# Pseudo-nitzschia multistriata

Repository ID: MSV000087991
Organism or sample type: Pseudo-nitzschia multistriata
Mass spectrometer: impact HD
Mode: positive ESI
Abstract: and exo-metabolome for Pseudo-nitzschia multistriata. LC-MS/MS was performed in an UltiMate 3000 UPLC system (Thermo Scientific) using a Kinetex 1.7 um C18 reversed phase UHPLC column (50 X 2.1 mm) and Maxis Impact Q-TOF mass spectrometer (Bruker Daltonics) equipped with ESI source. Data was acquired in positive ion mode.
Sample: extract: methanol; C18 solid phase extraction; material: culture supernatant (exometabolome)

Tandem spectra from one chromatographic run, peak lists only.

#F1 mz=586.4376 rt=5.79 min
strong (>30%): 530.3724 474.3080 418.2419
medium (5-30%): 586.4371 531.3786 475.3106 419.2470 362.1775
weak (<5%): 584.4867 532.3809 476.3152 420.2472 363.1780 342.2094 324.1953 306.1105 286.1458 282.1447 267.1009 237.0890 226.0797 123.0050

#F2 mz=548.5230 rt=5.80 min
strong (>30%): 195.0956 133.0509
medium (5-30%): 546.4000 545.4033 545.3739 492.4004 369.2941 307.1332 293.1180 237.0867 211.0671 209.0941 209.0539 177.0849 151.0647 89.0167
weak (<5%): 431.2276 245.0947 210.1606 196.1003 123.0031 115.0377

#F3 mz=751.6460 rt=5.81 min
strong (>30%): 751.6458
medium (5-30%): 166.0665 165.0832
weak (<5%): 749.6346 749.5208 749.4147 748.5309 451.2592 329.1446 312.2817 311.2773 311.1314 197.0536 183.0699 167.0705 138.0276 137.0233 123.0030 113.0930 99.0379 97.0228 88.0682

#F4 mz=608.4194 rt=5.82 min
strong (>30%): 608.4208
weak (<5%): 606.5628 606.4435 605.5553 605.4305 605.3312 365.1424 353.2502 323.1339 309.1210 283.1021 271.1006 267.0961 265.0851 235.0704 209.0522 206.0636 197.0516 195.0722 193.0591 181.0546 147.0830

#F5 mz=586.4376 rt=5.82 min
strong (>30%): 530.3710 474.3074 418.2425
medium (5-30%): 586.4441 579.9258 531.3758 475.3110 419.2460 362.1758 209.0527 181.0535
weak (<5%): 584.4836 583.4933 561.9056 476.3180 363.1787 306.1095 225.0489 197.0493 195.0741 179.0393 137.0225

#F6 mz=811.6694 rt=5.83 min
strong (>30%): 811.6673
weak (<5%): 809.6228 809.4435 493.2784 471.2318 417.2152 385.1708 357.1421 323.1325 313.2879 312.2788 311.2778 311.1311 284.2469 283.2442 277.1233 267.1028 193.0593 146.0838 123.0444 123.0035 113.0185

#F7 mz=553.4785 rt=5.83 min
strong (>30%): 553.4777
medium (5-30%): 551.6277 551.3528 551.2841 550.6257 472.2329 471.2308 369.2856 363.1592 307.0921 267.1742 265.0827 251.1030 223.0695 193.0582 181.0539 123.0044
weak (<5%): 551.4478 413.3127 267.1014 235.1073 207.0766

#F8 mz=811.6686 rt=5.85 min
strong (>30%): 811.6681
weak (<5%): 809.4548 808.7227 585.4382 473.2191 471.2239 419.1802 415.1915 409.1764 383.1548 381.1789 313.2846 312.2854 311.2785 285.2611 284.2491 283.2393 223.0695 207.0768 197.0572 123.0427 123.0034

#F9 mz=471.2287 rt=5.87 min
strong (>30%): 471.2313
medium (5-30%): 469.3839 469.3087 469.2401 391.2711 363.1590 307.0935 253.0817 251.0272 209.0574 193.0601 191.0767 160.9166 142.9069 137.0239 125.0217
weak (<5%): 267.1035 249.0889 235.1068 179.0367 169.0548 109.0585

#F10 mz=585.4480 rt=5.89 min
strong (>30%): 585.4485
medium (5-30%): 583.4796 582.4756 501.3646 209.0536 193.0576
weak (<5%): 583.3581 583.2966 502.3708 457.3469 418.2477 313.1466 255.1038 253.0808 197.0525 195.0753 181.0561 165.0661 137.0208 132.1049 123.0064 85.0553

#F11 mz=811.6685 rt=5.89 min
strong (>30%): 811.6675
medium (5-30%): 809.4535
weak (<5%): 809.6525 809.5930 507.2605 425.2113 391.2333 381.1822 353.1894 337.1470 313.2899 312.2822 311.2860 284.2473 283.2462 253.0811 237.0911 209.0537 197.0504 181.0549 179.0769 123.0045

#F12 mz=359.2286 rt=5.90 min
strong (>30%): 359.2292
medium (5-30%): 357.2476
weak (<5%): 357.1361 316.9137 173.0496 155.0412 137.0606 124.0480 123.0418 115.0364 87.9782

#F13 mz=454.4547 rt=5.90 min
strong (>30%): 324.3126
medium (5-30%): 371.1512 325.3173 209.0545
weak (<5%): 405.2753 367.2003 342.3260 295.1396 267.1022 251.0675 249.0894 237.0854 235.1019 221.0890 210.0526 193.0563 165.0223 139.0016 137.0189 124.0494 123.0027 99.0014

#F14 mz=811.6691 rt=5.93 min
strong (>30%): 811.6685
medium (5-30%): 809.4482 283.2454 255.2126 123.0027
weak (<5%): 809.6754 531.3580 449.2754 439.2221 337.1840 295.1347 284.2471 279.1435 269.1240 259.0922 251.1076 237.0830 235.1081 197.0518 193.0551 137.0204 121.0251

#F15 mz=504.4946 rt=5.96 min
strong (>30%): 502.3848 501.3752 151.0646 89.0157
medium (5-30%): 423.1447 363.1650 357.1380 317.1564 271.1509 209.0521 195.0725 181.0558 179.0381 152.0729 144.0129 137.0240 133.0507 123.0037 113.0205 109.0604 108.0393 85.0567

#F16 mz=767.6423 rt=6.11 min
strong (>30%): 767.6409
weak (<5%): 765.6606 765.4125 764.6195 685.4423 423.1875 387.1884 365.1808 329.1460 325.1641 313.2843 312.2855 311.2767 295.0964 284.2513 251.1015 221.0550 209.0502 181.0538 137.0263 108.0406 102.0854

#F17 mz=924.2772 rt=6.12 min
strong (>30%): 371.0889 359.0168 356.0582 355.0573 299.0479
medium (5-30%): 447.0931 445.1138 430.0863 429.0813 373.0797 372.0901 361.0182 360.0173 357.0607 341.0034 300.0457 297.0659 284.9929 225.0238 224.0391 223.0398 167.0238

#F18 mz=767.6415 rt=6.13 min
strong (>30%): 767.6406
weak (<5%): 765.6262 765.5348 765.4255 685.4347 411.1884 312.2843 284.2505 279.1004 108.0387 103.0907 102.0866

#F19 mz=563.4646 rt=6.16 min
strong (>30%): 237.0900 209.0920
medium (5-30%): 238.0941 210.0957 191.0799 181.0212 153.0222
weak (<5%): 561.3970 507.4023 293.1597 291.1432 265.1609 239.0993 219.0770 211.0989 192.0840 181.0925 163.0801 163.0063 149.0643 111.0047

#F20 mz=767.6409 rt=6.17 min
strong (>30%): 767.6415
weak (<5%): 765.4273 312.2811 311.2816 283.2456 181.0558 137.0221 102.0852

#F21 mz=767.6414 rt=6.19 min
strong (>30%): 767.6412
weak (<5%): 765.4196 312.2816 102.0868

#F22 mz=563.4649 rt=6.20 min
strong (>30%): 237.0897 209.0924
medium (5-30%): 561.3986 238.0946 210.0961 191.0802 153.0225
weak (<5%): 561.4597 507.4006 489.3895 310.2938 309.1533 293.1610 291.1444 282.2632 265.1592 255.1040 195.0695 181.0187 177.0606 123.0020 109.0614

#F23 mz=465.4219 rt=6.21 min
strong (>30%): 465.4201
medium (5-30%): 463.2918 463.2547
weak (<5%): 407.1893 379.2098 335.1682 307.1339 279.1359 279.1065 263.1055 237.0916 235.1052 223.0749 209.0500 193.0558 179.0737 165.0225 156.0425 137.0254 135.0460 123.0815 123.0049

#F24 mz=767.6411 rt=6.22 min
strong (>30%): 767.6410
weak (<5%): 765.4230 511.2784 312.2830 311.2757 195.0717 102.0870

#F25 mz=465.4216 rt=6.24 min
strong (>30%): 465.4213
medium (5-30%): 463.2608 193.0553
weak (<5%): 445.2028 407.1969 405.1751 381.1764 379.1233 319.1747 293.1172 237.0835 235.1085 225.0544 169.0566 123.0049

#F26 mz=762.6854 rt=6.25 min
strong (>30%): 311.2791 283.2453
medium (5-30%): 762.6853 312.2824 284.2498 102.0861
weak (<5%): 760.5616 759.6359 694.0270 497.2885 473.2837 443.2025 415.1817 340.3150 339.3136 313.2888 251.1079 209.0564 197.0517 149.0983 137.0231 89.0158

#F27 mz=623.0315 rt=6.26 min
strong (>30%): 623.0317 540.0038 477.9853
medium (5-30%): 621.4224 558.0107 541.0023 475.9868 455.9775 415.9664 413.9684 393.9579 331.9409

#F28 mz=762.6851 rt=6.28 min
strong (>30%): 311.2785 283.2438 102.0860
medium (5-30%): 762.6879 761.0639 573.3644 552.3271 495.2418 491.2933 423.1942 357.1318 351.1628 339.3103 327.1291 312.2821 284.2459 271.0978 197.0527 137.0227 103.0865
weak (<5%): 607.3747 177.0580

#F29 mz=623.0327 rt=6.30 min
strong (>30%): 623.0334 540.0007
medium (5-30%): 621.4382 620.5674 558.0129 477.9884 475.9876 455.9843 123.0025
weak (<5%): 621.3293 619.5646 541.0001 415.9642 413.9626 393.9576 267.1024 209.0526 197.0512

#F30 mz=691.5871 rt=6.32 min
strong (>30%): 691.5853
weak (<5%): 689.6027 689.5104 689.4449 689.3616 688.4493 383.1687 367.1580 349.1534 345.1901 337.1499 323.1267 309.1537 237.0925 217.0783 211.0713 209.0539 197.0527 195.0660 181.0533 137.0215 123.0024

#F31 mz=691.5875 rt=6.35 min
strong (>30%): 691.5870
weak (<5%): 689.6047 689.5043 688.4518 605.5479 455.2226 419.2015 409.2157 367.1660 341.1394 323.0996 309.1530 263.1077 253.1240 237.0868 235.1078 225.0889 211.0657 206.0271 197.0545 181.0556 137.0208

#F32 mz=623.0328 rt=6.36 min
strong (>30%): 623.0332 539.9999 477.9853
medium (5-30%): 621.4156 621.3635 620.5714 619.5688 558.0142 541.0056 475.9865 455.9803 415.9616 413.9682 393.9584 351.9500 331.9394 292.9047 291.9267 289.9242 267.9205 209.0517 181.0545

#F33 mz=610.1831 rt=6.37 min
strong (>30%): 356.0593 355.0580 299.0455 284.9914 239.0739
medium (5-30%): 420.9964 418.9862 415.0257 373.0696 357.0572 344.9635 303.0033 301.0448 300.0475 285.9964 241.0715 240.0742 221.0615 167.0260 149.0115 91.0140 72.9986

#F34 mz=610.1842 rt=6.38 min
strong (>30%): 356.0580 355.0577 299.0455 284.9931 239.0728
medium (5-30%): 607.5294 419.9852 418.9854 373.0732 357.0565 303.0047 301.0420 300.0478 286.9879 285.9933 281.0323 241.0731 240.0753 221.0612 167.0244 91.0139 72.9990

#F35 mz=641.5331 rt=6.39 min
strong (>30%): 641.5338
medium (5-30%): 123.0040
weak (<5%): 639.5097 639.3751 559.5095 555.2834 455.2433 387.1972 367.1641 365.1471 341.1437 323.1292 311.1314 283.2497 237.0895 235.1079 223.0695 209.0531 195.0715 195.0367 137.0211 109.0616

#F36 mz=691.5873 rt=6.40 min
strong (>30%): 691.5876
medium (5-30%): 689.5968 689.5160
weak (<5%): 689.4589 689.3915 689.3110 688.4873 688.4406 605.5462 432.1774 419.1847 329.1438 323.2755 283.1002 255.1031 253.0876 251.1025 209.0547 197.0500 191.0413 123.0084 97.0236

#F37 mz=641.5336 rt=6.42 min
strong (>30%): 641.5330
medium (5-30%): 559.5178
weak (<5%): 639.5132 639.3964 639.3034 560.5352 381.1787 353.1551 345.1641 329.1459 323.2809 323.1336 283.2492 283.0972 277.1176 237.0869 223.0714 209.0557 195.0713 193.0621 137.0221 123.0033

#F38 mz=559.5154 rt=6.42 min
strong (>30%): 559.5155
weak (<5%): 557.4299 557.3348 519.2597 503.3571 409.1724 311.1741 307.1707 295.1343 283.0956 255.0990 251.1038 249.0560 237.0855 211.0699 195.0730 193.0550 181.0529 177.0589 137.0609 123.0025 97.0255

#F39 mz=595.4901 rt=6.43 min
strong (>30%): 595.4910
medium (5-30%): 593.3399 310.2915 277.1237 137.0222 124.0505 122.0589
weak (<5%): 593.5403 391.1957 365.1893 337.1516 325.1500 323.1310 321.1494 311.3085 263.1381 239.1032 237.0874 209.0556 197.0547 195.0736 179.0759

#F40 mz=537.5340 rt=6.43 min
strong (>30%): 282.2613
medium (5-30%): 363.1592 299.2888 283.2651 281.2778
weak (<5%): 537.5282 535.2589 498.2810 497.2750 364.1634 310.2952 307.0958 300.2919 284.2657 254.2392 251.0998 251.0290 237.0857 179.0742 179.0390 137.0201 123.0042

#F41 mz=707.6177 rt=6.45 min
strong (>30%): 707.6183
weak (<5%): 705.6005 705.5056 705.3897 704.5922 663.4561 608.3962 411.1921 381.1749 379.1301 329.1496 292.0998 271.1038 265.0891 237.0858 235.1074 230.1183 223.0750 207.0711 197.0500 181.0499 123.0033

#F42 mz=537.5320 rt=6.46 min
strong (>30%): 282.2614
medium (5-30%): 497.2742 363.1609 307.0966 299.2891 283.2647 281.2781
weak (<5%): 535.2933 498.2763 419.2328 364.1606 310.2919 307.1306 300.2953 295.1333 295.0992 253.1211 251.0237 209.0550 207.0751 181.0539 123.0445

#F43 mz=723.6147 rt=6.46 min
strong (>30%): 723.6124 685.4379
medium (5-30%): 686.4441 663.4551 607.3931 551.3257 495.2643
weak (<5%): 721.6310 721.3867 687.4415 664.4648 609.3931 608.3923 553.3401 552.3286 497.2643 496.2650 439.1921 379.1669 265.1139 181.0540 123.0064

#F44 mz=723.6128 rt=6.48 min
strong (>30%): 723.6133
medium (5-30%): 686.4384 685.4371 607.3895 551.3256 495.2599
weak (<5%): 721.6428 721.5902 721.3934 687.4366 664.4611 663.4578 609.3915 608.3917 552.3318 496.2622 439.1940 369.1743 351.1645 181.0538 108.0379

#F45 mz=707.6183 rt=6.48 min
strong (>30%): 707.6178
weak (<5%): 705.6029 705.5089 705.3784 663.4530 552.3224 551.3176 495.2581 451.3293 371.1510 351.1653 311.2762 253.0807 209.0559 181.0596 137.0209 123.0065

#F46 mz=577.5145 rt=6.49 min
strong (>30%): 577.5152
medium (5-30%): 575.4095
weak (<5%): 575.3187 495.2484 323.1354 295.1014 283.0970 267.1004 255.0998 251.1028 237.0873 235.1090 235.0740 223.0726 198.0583 193.0536 181.0562 179.0409 137.0235 123.0060 113.0178 88.0686

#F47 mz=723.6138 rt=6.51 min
strong (>30%): 723.6138
medium (5-30%): 685.4357
weak (<5%): 721.4012 686.4420 664.4574 663.4566 608.3967 607.3898 552.3284 551.3250 496.2632 495.2610 439.1966 283.2473

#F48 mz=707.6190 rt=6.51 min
strong (>30%): 707.6185
weak (<5%): 705.5950 705.4944 705.3721 664.4705 663.4516 608.3952 607.3925 551.3295 495.2635 311.2823 209.0510

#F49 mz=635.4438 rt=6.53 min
strong (>30%): 635.4448 633.5446
medium (5-30%): 633.4645 633.3444 243.1139
weak (<5%): 621.4208 620.4243 579.3812 379.1736 369.2812 349.1831 329.1446 307.1375 305.1540 295.1366 283.0937 265.0793 261.1287 237.0824 209.0499 196.0750 177.0819

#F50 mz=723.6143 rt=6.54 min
strong (>30%): 723.6138
medium (5-30%): 685.4373
weak (<5%): 686.4432 664.4589 663.4535 608.3935 607.3912 552.3293 551.3254 496.2637 495.2623 439.1992 312.2825

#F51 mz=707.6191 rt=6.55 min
strong (>30%): 707.6191
weak (<5%): 705.5965 705.5018 705.3984 705.3619 687.4722 664.4619 663.4567 608.4022 607.3923 552.3326 551.3253 496.2654 495.2621

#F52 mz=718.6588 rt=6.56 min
strong (>30%): 607.3896 551.3254 495.2616 311.2791 283.2457
medium (5-30%): 663.4560 608.3965 552.3289 496.2638 439.1967 312.2839 284.2495
weak (<5%): 718.6586 664.4602 383.1296 339.3159 307.1678 285.2536 239.1240 209.0522 177.0856 133.0508

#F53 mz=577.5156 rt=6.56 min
strong (>30%): 577.5150
medium (5-30%): 575.4102 575.3037 197.0516
weak (<5%): 575.5395 575.4792 515.4695 399.1577 351.1604 321.1199 307.1381 249.0889 235.1103 223.0655 217.0809 209.0566 181.0933 179.0398 137.0228 123.0065 102.0869

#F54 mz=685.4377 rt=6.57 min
strong (>30%): 685.4371

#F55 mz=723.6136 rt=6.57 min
strong (>30%): 723.6139 686.4406 685.4373 551.3261
medium (5-30%): 664.4587 663.4547 608.3941 607.3905 552.3293 496.2635 495.2609
weak (<5%): 703.4506 687.4428 665.4637 609.3962 553.3334 497.2676 440.1999 439.1960

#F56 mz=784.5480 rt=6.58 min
strong (>30%): 124.0497 122.0589
medium (5-30%): 664.4568 663.4554 608.3932 607.3912 552.3308 551.3269 495.2595 123.0612
weak (<5%): 553.3300 496.2668 439.1926 125.0519 118.0835

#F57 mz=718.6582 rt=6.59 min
strong (>30%): 663.4549 607.3906 551.3257 495.2607
medium (5-30%): 664.4596 608.3953 552.3301 496.2646 439.1949 311.2795 283.2459
weak (<5%): 440.2008 383.1328 363.1608 312.2816 284.2518

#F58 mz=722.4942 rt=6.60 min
strong (>30%): 685.4368 607.3898 551.3261 495.2610
medium (5-30%): 686.4412 664.4584 663.4538 608.3934 552.3292 496.2652 439.1945
weak (<5%): 665.4617 609.3960 553.3318 497.2698 440.1989 383.1333

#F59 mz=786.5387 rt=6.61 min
strong (>30%): 124.0497 122.0587
medium (5-30%): 664.4601 663.4525 608.3943 607.3900 552.3307 551.3251 495.2615 123.0618
weak (<5%): 609.3981 553.3320 496.2630 439.1919 127.0855 125.0518

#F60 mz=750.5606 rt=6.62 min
strong (>30%): 88.0679
medium (5-30%): 685.4523 663.4553 608.3936 607.3980 552.3242 551.3266 495.2585 439.1969 90.0468 83.0160
